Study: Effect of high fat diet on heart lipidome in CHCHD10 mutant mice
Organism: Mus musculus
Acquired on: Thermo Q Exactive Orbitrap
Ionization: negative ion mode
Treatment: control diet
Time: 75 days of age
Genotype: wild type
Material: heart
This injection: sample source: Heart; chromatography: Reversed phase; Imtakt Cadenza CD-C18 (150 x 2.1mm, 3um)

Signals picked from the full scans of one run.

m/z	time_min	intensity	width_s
870.6227	20.73	3.8e5	12
750.5814	20.73	1.8e5	12
987.6348	20.73	1.8e5	8
819.6620	20.73	1.8e5	9
1541.2378	20.73	1.7e5	7
1010.6413	20.73	1.5e5	8
902.6102	20.73	1.4e5	9
1002.5988	20.73	1.1e5	7
790.5975	20.73	6.8e4	10
1005.6072	20.73	5.9e4	5
824.6029	20.73	5.9e4	9
786.5198	20.73	5.2e4	8
214.6726	20.73	5.0e4	6
1070.5889	20.73	4.3e4	7
1166.7793	20.75	5.9e4	7
242.1762	20.75	5.4e4	133
846.6665	20.79	2.5e5	9
910.6550	20.79	2.3e5	10
863.6882	20.79	2.0e5	10
1515.2211	20.79	1.2e5	9
650.9504	20.79	1.1e5	23
831.7262	20.80	2.6e5	9
883.6292	20.80	2.1e5	13
814.6408	20.80	2.0e5	9
1565.2353	20.80	1.6e5	8
1019.5962	20.80	5.3e4	7
704.5607	20.82	2.3e5	8
972.7404	20.82	1.9e5	12
1044.7066	20.82	5.7e4	8
915.6258	20.84	3.6e5	18
889.6186	20.84	3.0e5	14
961.6191	20.84	2.9e5	11
894.6229	20.84	2.6e5	12
912.6717	20.84	2.2e5	11
207.9177	20.84	1.9e5	9
976.5859	20.84	1.6e5	12
983.6094	20.84	1.2e5	13
832.3018	20.84	1.0e5	5
208.1684	20.84	9.6e4	9
883.6902	20.84	8.0e4	10
817.5991	20.84	6.1e4	6
649.9540	20.84	5.9e4	43
1097.8299	20.84	5.8e4	12
843.5912	20.84	5.0e4	26
604.8890	20.84	4.7e4	9
776.5954	20.84	4.6e4	9
249.9782	20.86	1.8e5	159
855.5948	20.86	1.5e5	5
1164.7564	20.86	1.3e5	15
743.5428	20.86	9.7e4	6
979.5908	20.86	9.0e4	12
945.6411	20.86	8.2e4	11
762.5086	20.86	7.1e4	18
990.6344	20.86	6.2e4	8
1166.9910	20.86	6.0e4	62
709.5627	20.86	5.5e4	22
1111.8475	20.86	4.8e4	11
769.5557	20.86	4.5e4	14
776.6215	20.88	8.4e4	7
1018.5958	20.88	7.4e4	13
1029.6045	20.88	7.2e4	14
932.6147	20.88	6.7e4	13
1045.5752	20.88	5.0e4	8
917.6410	20.90	3.4e5	15
782.6007	20.90	2.3e5	13
1035.6239	20.90	1.5e5	15
1541.2389	20.90	1.3e5	7
816.5925	20.90	1.1e5	8
1051.5972	20.90	4.7e4	11
968.6397	20.92	3.7e5	14
807.6108	20.92	3.1e5	11
984.6262	20.92	2.6e5	15
1163.7513	20.92	2.0e5	16
848.5807	20.92	1.4e5	11
792.5928	20.92	1.3e5	9
957.6062	20.92	1.1e5	12
798.5640	20.92	9.8e4	12
1052.6124	20.92	8.3e4	14
798.6564	20.92	7.0e4	8
974.5964	20.92	6.3e4	8
1040.7275	20.92	5.3e4	13
822.5655	20.94	4.2e5	9
612.5580	20.94	2.3e5	8
629.5485	20.94	2.1e5	8
933.6299	20.94	1.9e5	13
839.5552	20.94	1.7e5	11
906.6103	20.94	1.2e5	13
1001.6141	20.94	6.5e4	13
812.5413	20.94	5.8e4	11
954.6446	20.94	5.7e4	9
1479.9550	20.94	5.0e4	27
1165.7597	20.94	4.9e4	20
832.6110	20.96	3.6e5	26
890.5510	20.96	8.1e4	8
817.5717	20.96	6.3e4	8
900.5990	20.96	4.6e4	26
669.5699	20.96	4.4e4	6
1211.7497	20.98	1.3e5	20
907.5433	20.98	4.3e4	8
1061.6388	20.98	4.3e4	17
